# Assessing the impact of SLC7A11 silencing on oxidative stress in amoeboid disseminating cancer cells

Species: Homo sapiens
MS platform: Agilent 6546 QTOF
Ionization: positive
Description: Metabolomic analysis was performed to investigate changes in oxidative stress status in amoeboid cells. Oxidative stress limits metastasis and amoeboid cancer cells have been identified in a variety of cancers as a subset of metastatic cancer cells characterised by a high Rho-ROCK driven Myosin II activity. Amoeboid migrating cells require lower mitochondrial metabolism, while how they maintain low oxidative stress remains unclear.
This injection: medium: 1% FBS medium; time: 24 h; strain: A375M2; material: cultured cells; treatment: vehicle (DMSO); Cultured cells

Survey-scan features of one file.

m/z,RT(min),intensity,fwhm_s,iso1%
327.128,15.41,1.2e4,6,22
353.153,15.41,6.1e3,8,-
211.142,15.43,2.7e4,6,-
293.144,15.43,1.3e4,6,-
271.162,15.43,6.1e3,4,-
263.234,15.45,5.7e3,16,-
301.072,15.46,1.8e4,6,22
320.201,15.46,1.3e4,7,32
279.090,15.46,6.8e3,6,-
140.000,15.46,6.5e3,106,-
396.354,15.46,5.1e3,5,-
435.150,15.50,3.3e4,10,28
1162.616,15.50,5.4e3,6,-
426.159,15.51,1.7e4,6,27
441.204,15.55,6.3e3,8,-
310.268,15.58,8.6e3,5,-
475.388,15.58,6.4e3,5,-
1162.621,15.61,3.0e4,11,61
626.239,15.61,2.1e4,11,28
390.332,15.61,8.3e3,5,-
829.269,15.61,8.0e3,7,48
1076.400,15.63,1.8e4,5,68
1178.614,15.63,1.3e4,8,69
332.596,15.63,7.5e3,11,-
1092.376,15.65,5.9e3,5,58
1078.304,15.65,5.7e3,6,85
453.072,15.66,3.0e4,6,37
367.132,15.66,9.6e3,7,-
1077.416,15.66,5.8e3,8,77
110.007,15.66,5.3e3,116,-
244.261,15.68,6.9e3,5,-
230.246,15.70,3.4e4,5,17
547.238,15.71,1.0e4,5,27
453.205,15.71,5.7e3,25,-
773.267,15.73,2.1e4,7,51
628.339,15.73,9.0e3,7,40
249.154,15.73,6.6e3,208,-
523.174,15.73,5.2e3,11,47
381.184,15.75,2.6e4,8,22
488.235,15.76,8.6e3,7,-
228.266,15.78,1.2e4,6,-
387.318,15.78,9.6e3,6,-
555.370,15.78,5.3e3,14,-
387.137,15.80,1.2e4,7,-
228.241,15.80,6.2e3,6,-
207.030,15.81,1.2e4,6,-
452.172,15.81,1.2e4,14,-
223.061,15.81,8.8e3,6,-
280.261,15.83,1.1e4,6,-
469.178,15.83,1.0e4,14,26
220.932,15.83,7.4e3,197,-
435.231,15.85,5.5e3,8,-
355.241,15.86,5.5e3,8,-
611.240,15.88,2.1e4,7,35
627.213,15.88,8.9e3,6,24
391.205,15.88,5.2e3,6,-
277.138,15.90,1.1e4,6,-
789.241,15.90,7.4e3,6,45
255.156,15.90,5.3e3,5,-
335.179,15.90,5.1e3,21,-
270.277,15.91,1.4e4,6,19
468.158,15.93,8.9e3,8,-
288.919,15.93,7.3e3,136,-
272.256,15.96,1.3e4,8,-
102.090,15.98,1.0e4,8,-
186.005,15.98,5.4e3,18,-
1162.645,15.98,5.4e3,8,-
402.317,16.00,1.5e4,5,30
389.180,16.00,7.5e3,8,-
294.237,16.00,5.7e3,7,-
342.388,16.00,5.2e3,19,-
326.375,16.01,1.9e4,10,30
1162.622,16.01,1.4e4,7,69
563.371,16.01,1.4e4,15,44
363.295,16.01,6.1e3,6,-
1178.615,16.01,5.0e3,10,81
296.181,16.03,8.4e3,6,-
651.229,16.03,5.8e3,9,-
273.107,16.05,1.7e4,8,19
341.386,16.06,1.5e4,23,-
898.323,16.06,5.3e3,7,51
410.370,16.08,2.3e4,5,26
501.320,16.08,7.2e3,8,-
551.205,16.08,5.5e3,7,-
355.365,16.10,5.3e3,57,-
277.250,16.13,2.4e4,19,-
278.253,16.15,7.9e3,17,-
309.082,16.15,7.1e3,6,-
776.275,16.15,6.1e3,14,-
332.597,16.15,5.5e3,11,-
751.286,16.16,8.5e3,7,33
626.239,16.16,6.6e3,19,-
1288.673,16.16,6.2e3,13,-
469.178,16.18,9.2e3,7,-
270.276,16.20,3.0e4,7,18
555.378,16.20,6.3e3,4,-
470.183,16.20,5.1e3,5,-
538.247,16.21,1.6e4,7,33
455.221,16.23,2.0e4,10,35
380.324,16.23,1.3e4,5,-
271.185,16.25,1.7e4,8,16
486.162,16.26,2.1e4,6,22
104.106,16.26,1.7e4,30,-
317.150,16.26,1.3e4,6,-
342.369,16.26,1.2e4,6,38
283.271,16.26,5.8e3,5,-
544.332,16.28,2.6e4,26,33
1287.667,16.28,6.5e3,7,-
318.297,16.28,5.2e3,6,-
302.302,16.30,7.4e3,6,-
417.278,16.30,5.8e3,13,33
522.351,16.33,2.9e4,27,34
340.354,16.33,1.3e4,7,26
348.323,16.33,6.0e3,6,-
310.156,16.33,5.8e3,8,-
265.102,16.35,3.3e4,6,17
351.296,16.35,1.1e4,6,-
390.305,16.36,3.2e4,6,29
280.652,16.36,6.7e3,16,-
329.313,16.36,6.4e3,7,-
313.319,16.36,5.4e3,8,-
339.151,16.38,2.5e4,7,17
262.141,16.38,7.5e3,6,-
353.147,16.38,7.1e3,6,-
430.244,16.38,6.3e3,6,-
374.161,16.38,5.8e3,6,40
554.368,16.40,1.8e4,22,-
277.177,16.40,1.5e4,6,26
342.370,16.40,1.5e4,5,36
333.134,16.40,7.1e3,6,-
133.063,16.41,7.0e3,9,-
590.450,16.41,5.3e3,33,41
664.195,16.45,1.4e4,6,39
297.131,16.45,6.9e3,8,-
469.158,16.46,1.6e4,7,44
301.253,16.48,7.9e3,7,-
409.143,16.48,7.7e3,14,-
554.380,16.53,2.3e4,7,-
316.318,16.53,7.0e3,8,-
282.277,16.55,8.0e3,6,-
437.207,16.58,1.1e4,6,-
474.255,16.58,9.8e3,6,33
419.236,16.58,8.9e3,8,-
435.211,16.58,8.0e3,6,34
342.370,16.60,1.7e4,6,-
489.299,16.60,7.8e3,13,29
340.355,16.61,1.6e4,6,-
323.303,16.63,5.2e3,6,-
342.297,16.63,5.1e3,5,-
555.384,16.65,7.6e3,45,-
1162.621,16.65,6.2e3,9,60
789.242,16.66,1.2e4,12,46
785.272,16.66,5.8e3,10,63
769.297,16.68,2.2e4,9,42
447.121,16.68,9.1e3,6,-
429.076,16.68,7.0e3,6,-
388.091,16.70,1.2e4,6,-
886.520,16.70,8.3e3,6,50
348.323,16.70,6.1e3,5,-
628.195,16.71,8.0e3,6,-
555.392,16.71,7.6e3,28,-
899.317,16.71,6.8e3,19,-
299.180,16.73,7.9e3,8,-
519.253,16.75,6.0e3,5,-
316.318,16.76,2.9e4,5,23
340.354,16.76,1.8e4,6,-
267.277,16.76,5.2e3,8,-
282.277,16.80,2.8e4,5,27
300.287,16.80,9.3e3,6,21
445.180,16.80,6.7e3,14,-
898.314,16.81,1.3e4,19,-
619.195,16.81,6.4e3,8,-
272.293,16.81,5.3e3,5,-
255.120,16.83,2.8e4,7,14
419.156,16.83,2.6e4,6,26
209.115,16.83,2.0e4,7,18
349.131,16.83,1.2e4,7,-
1053.795,16.83,8.5e3,32,-
293.067,16.83,8.1e3,6,-
417.116,16.83,5.6e3,6,-
237.110,16.85,2.2e4,7,21
419.168,16.85,1.6e4,8,28
383.180,16.85,9.2e3,9,-
232.110,16.85,8.4e3,8,-
1068.787,16.85,6.9e3,34,-
383.324,16.85,5.9e3,6,-
219.136,16.85,5.7e3,7,-
621.411,16.85,5.6e3,16,-
423.132,16.85,5.3e3,7,-
403.196,16.86,2.0e4,9,27
342.370,16.88,2.2e4,6,35
439.205,16.88,8.1e3,6,39
917.596,16.88,5.8e3,12,76
290.281,16.88,5.5e3,6,-
515.278,16.90,2.0e4,22,30
555.384,16.91,9.4e3,31,-
555.365,16.93,1.4e4,57,40
587.298,16.93,1.0e4,16,-
385.160,16.93,5.8e3,6,-
255.230,16.93,5.5e3,6,-
374.323,16.95,2.2e4,6,28
340.354,16.95,1.9e4,5,29
569.359,16.95,1.8e4,68,45
453.200,16.96,8.7e3,9,-
519.173,16.96,6.2e3,7,-
469.158,16.98,1.1e4,7,26
365.310,17.00,2.1e4,6,25
789.242,17.00,1.9e4,7,43
493.370,17.00,1.2e4,8,37
277.175,17.00,9.2e3,9,-
316.318,17.00,8.9e3,5,-
393.305,17.00,7.9e3,8,34
879.712,17.00,5.6e3,5,57
343.329,17.00,5.6e3,6,-
449.145,17.01,1.7e4,6,31
372.308,17.01,8.9e3,6,-
118.085,17.01,8.9e3,90,-
371.323,17.01,8.5e3,7,34
537.203,17.01,5.5e3,7,-
456.195,17.03,8.5e3,13,38
268.261,17.03,5.3e3,8,-
416.348,17.08,7.8e3,6,-
513.263,17.10,1.0e4,15,28
554.368,17.11,2.9e4,36,-
258.277,17.11,2.2e4,6,20
380.253,17.11,1.6e4,7,26
402.235,17.11,1.4e4,7,27
264.266,17.11,1.1e4,6,23
362.239,17.11,5.1e3,14,-
554.387,17.13,2.8e4,39,-
1051.792,17.13,2.3e4,32,72
1067.784,17.13,1.0e4,33,-
319.055,17.15,2.0e4,8,19
514.142,17.15,1.1e4,7,32
540.392,17.15,8.3e3,45,-
498.168,17.15,7.4e3,7,-
355.279,17.15,5.0e3,48,-
507.193,17.16,9.2e3,8,31
256.261,17.18,1.0e4,34,-
423.195,17.18,5.3e3,5,-
503.336,17.18,5.1e3,11,-
256.298,17.20,1.1e4,7,19
921.396,17.20,6.5e3,4,51
476.261,17.21,9.4e3,11,-
432.234,17.23,9.3e3,6,31
505.176,17.23,7.2e3,6,-
701.284,17.23,7.0e3,10,34
460.266,17.25,3.0e4,6,35
281.136,17.25,1.2e4,6,19
135.079,17.25,1.1e4,7,-
499.159,17.25,1.0e4,6,36
107.084,17.25,7.3e3,6,-
967.582,17.26,1.7e4,10,58
293.293,17.26,6.9e3,5,-
399.304,17.26,5.4e3,51,-
805.528,17.30,7.0e3,6,63
340.355,17.33,3.2e4,6,23
359.144,17.33,7.4e3,7,-
391.326,17.33,6.9e3,6,-
305.169,17.33,6.4e3,10,-
327.175,17.35,7.0e3,6,-
617.243,17.36,1.7e4,9,39
329.133,17.36,1.3e4,6,24
475.321,17.36,9.7e3,49,40
395.164,17.38,3.1e4,13,23
410.371,17.38,6.5e3,7,31
409.338,17.40,1.4e4,7,32
251.123,17.40,6.3e3,7,-
113.059,17.40,5.1e3,8,-
433.338,17.41,1.1e4,6,40
555.383,17.41,1.0e4,10,-
429.185,17.41,6.6e3,49,-
295.187,17.41,6.2e3,7,-
241.141,17.43,1.7e4,6,14
504.338,17.43,1.4e4,30,35
393.149,17.43,1.2e4,7,24
269.136,17.43,9.4e3,7,24
339.151,17.43,9.1e3,7,24
482.357,17.45,1.5e4,26,34
107.084,17.45,1.2e4,7,-
331.166,17.45,1.1e4,6,-
135.079,17.45,1.0e4,8,-
163.074,17.45,1.0e4,7,-
181.121,17.45,8.5e3,6,-
209.115,17.45,8.3e3,6,-
325.319,17.46,6.2e3,6,-
408.289,17.46,5.4e3,11,-
329.226,17.46,5.3e3,10,-
104.106,17.48,2.1e4,20,-
468.305,17.48,1.4e4,7,32
490.286,17.50,1.3e4,7,32
325.160,17.50,5.6e3,7,-
409.180,17.51,2.6e4,11,20
417.140,17.51,1.9e4,6,19
305.281,17.51,1.2e4,30,-
382.143,17.51,6.8e3,6,-
425.154,17.51,6.3e3,12,-
351.175,17.53,7.4e3,6,-
963.498,17.55,1.1e4,6,47
427.169,17.55,9.7e3,19,24
493.243,17.55,9.4e3,6,47
194.116,17.55,8.7e3,7,-
493.742,17.55,5.2e3,6,-
335.216,17.56,7.3e3,17,34
471.224,17.58,1.2e4,8,29
343.148,17.58,8.5e3,7,37
1069.784,17.58,5.6e3,20,-
935.442,17.58,5.4e3,5,-
471.231,17.60,1.2e4,6,53
307.074,17.60,1.1e4,6,-
951.591,17.61,1.0e4,7,65
771.514,17.63,1.5e4,9,52
449.146,17.63,7.1e3,6,-
377.164,17.63,5.9e3,6,37
821.474,17.63,5.6e3,8,53
318.313,17.65,1.6e4,5,26
913.546,17.65,1.5e4,6,69
332.329,17.65,8.6e3,5,-
235.130,17.65,7.9e3,9,-
415.119,17.65,6.4e3,6,-
273.087,17.66,5.4e3,10,-
281.293,17.68,1.4e4,6,26
371.143,17.68,8.4e3,11,-
307.222,17.71,8.1e3,11,32
314.281,17.71,5.3e3,5,-
451.190,17.73,1.3e4,7,27
249.108,17.73,1.2e4,6,-
299.100,17.73,9.0e3,6,-
357.164,17.73,5.7e3,6,-
257.124,17.73,5.3e3,6,-
342.370,17.76,1.3e4,6,33
423.196,17.76,1.2e4,7,40
310.233,17.76,1.2e4,7,23
555.180,17.76,6.2e3,6,-
824.635,17.76,5.9e3,6,50
331.127,17.76,5.2e3,9,-
539.206,17.78,2.0e4,6,32
315.155,17.78,1.4e4,8,19
118.085,17.78,8.7e3,49,-
682.349,17.81,9.0e3,5,41
417.279,17.81,5.9e3,9,-
407.164,17.83,1.7e4,6,24
285.201,17.83,9.0e3,8,-
590.451,17.83,7.8e3,38,48
373.252,17.83,6.1e3,7,28
540.401,17.85,8.5e3,9,-
329.227,17.85,8.4e3,7,-
363.137,17.85,5.1e3,5,-
332.329,17.86,2.1e4,5,26
121.976,17.88,5.6e3,29,-
583.267,17.90,7.9e3,6,39
337.232,17.91,1.3e4,8,28
453.164,17.93,2.5e4,7,29
951.592,17.93,9.4e3,7,58
507.216,17.93,8.1e3,10,-
515.757,17.95,5.7e3,5,-
555.390,17.96,1.3e4,35,-
103.955,17.96,1.2e4,158,-
493.163,17.96,5.5e3,7,31
963.497,17.98,2.8e4,6,62
493.243,17.98,2.0e4,6,56
300.287,17.98,8.4e3,6,24
457.151,17.98,6.8e3,6,31
413.282,17.98,5.8e3,15,-
525.226,18.01,3.4e4,13,-
381.258,18.01,1.4e4,9,33
425.284,18.01,8.0e3,17,22
471.231,18.03,2.0e4,5,49
539.242,18.03,1.7e4,9,36
385.339,18.03,1.1e4,6,30
249.181,18.03,5.7e3,9,-
555.377,18.05,1.9e4,17,29
935.444,18.05,9.3e3,7,63
725.556,18.05,5.1e3,10,-
526.230,18.06,1.0e4,12,31
268.298,18.06,8.7e3,5,-
571.359,18.06,6.3e3,39,-
478.318,18.08,1.7e4,5,42
520.248,18.08,1.7e4,6,33
548.270,18.08,1.6e4,7,34
570.252,18.08,6.1e3,7,-
448.250,18.08,5.5e3,15,46
451.169,18.10,2.0e4,6,26
526.289,18.10,1.4e4,7,35
516.302,18.10,1.1e4,8,32
312.360,18.11,1.2e4,6,25
303.154,18.11,1.1e4,8,-
494.321,18.11,1.0e4,12,31
569.378,18.11,6.3e3,5,-
226.950,18.13,9.2e3,146,-
879.513,18.16,1.1e4,8,61
365.112,18.16,9.2e3,8,22
332.545,18.16,7.5e3,4,-
333.312,18.16,7.2e3,7,-
332.567,18.16,5.2e3,4,-
283.261,18.18,1.4e4,7,27
897.524,18.18,5.1e3,8,87
601.249,18.20,2.7e4,7,35
427.386,18.20,9.6e3,5,24
423.153,18.20,5.6e3,6,-
